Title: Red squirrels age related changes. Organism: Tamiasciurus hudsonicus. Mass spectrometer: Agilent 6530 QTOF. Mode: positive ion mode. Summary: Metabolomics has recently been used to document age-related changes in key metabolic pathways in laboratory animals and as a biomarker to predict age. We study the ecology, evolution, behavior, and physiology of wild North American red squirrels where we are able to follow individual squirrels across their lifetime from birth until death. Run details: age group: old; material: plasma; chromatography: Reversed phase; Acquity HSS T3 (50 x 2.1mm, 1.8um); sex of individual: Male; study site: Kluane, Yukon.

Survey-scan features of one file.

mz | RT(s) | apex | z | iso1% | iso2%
194.084 | 346 | 4.0e4 | 1 | 14 | -
216.065 | 346 | 3.0e4 | 1 | 13 | -
252.089 | 351 | 2.8e4 | 1 | 13 | -
183.064 | 353 | 2.5e4 | 1 | 9 | -
305.158 | 367 | 1.0e5 | 1 | 13 | -
283.176 | 367 | 3.4e4 | 1 | 14 | -
213.073 | 389 | 1.9e4 | 1 | 10 | -
160.134 | 390 | 2.7e5 | 1 | 9 | 1
114.128 | 390 | 6.7e4 | 1 | 8 | -
251.103 | 396 | 9.8e4 | 1 | 15 | 3
273.085 | 397 | 2.0e4 | 1 | 18 | -
107.049 | 400 | 2.9e4 | 1 | 9 | -
189.052 | 400 | 2.5e4 | 1 | 11 | -
197.115 | 407 | 1.0e5 | 1 | 10 | 1
300.200 | 410 | 2.1e4 | 2 | 36 | -
216.064 | 421 | 3.0e4 | 1 | 13 | -
349.184 | 429 | 6.5e4 | 1 | 17 | -
327.202 | 429 | 2.0e4 | 1 | 16 | -
344.229 | 429 | 1.9e4 | 1 | 18 | 5
196.095 | 440 | 4.3e4 | 1 | 10 | -
174.113 | 440 | 3.7e4 | 1 | 11 | 2
141.959 | 447 | 2.0e4 | - | - | -
208.098 | 473 | 4.4e4 | 1 | 15 | -
230.080 | 473 | 3.6e4 | 1 | 13 | -
239.090 | 474 | 5.5e4 | 1 | 11 | -
125.987 | 477 | 3.7e4 | - | - | -
319.073 | 480 | 2.9e4 | 1 | 15 | -
517.762 | 482 | 1.9e4 | 2 | 54 | -
393.208 | 484 | 5.0e4 | 1 | 20 | 4
388.252 | 484 | 1.9e4 | 1 | 19 | -
247.108 | 486 | 6.2e4 | 1 | 16 | 3
269.090 | 486 | 3.5e4 | 1 | 17 | -
344.207 | 502 | 1.9e4 | 1 | 18 | -
599.195 | 504 | 5.7e4 | 1 | 26 | 10
197.079 | 507 | 1.1e5 | 1 | 9 | -
157.086 | 507 | 4.5e4 | 1 | 9 | 2
430.244 | 515 | 4.2e4 | 1 | 24 | 5
267.139 | 519 | 8.6e4 | 1 | 21 | -
343.155 | 519 | 4.0e4 | 1 | 23 | 8
265.123 | 519 | 1.9e4 | 1 | 25 | -
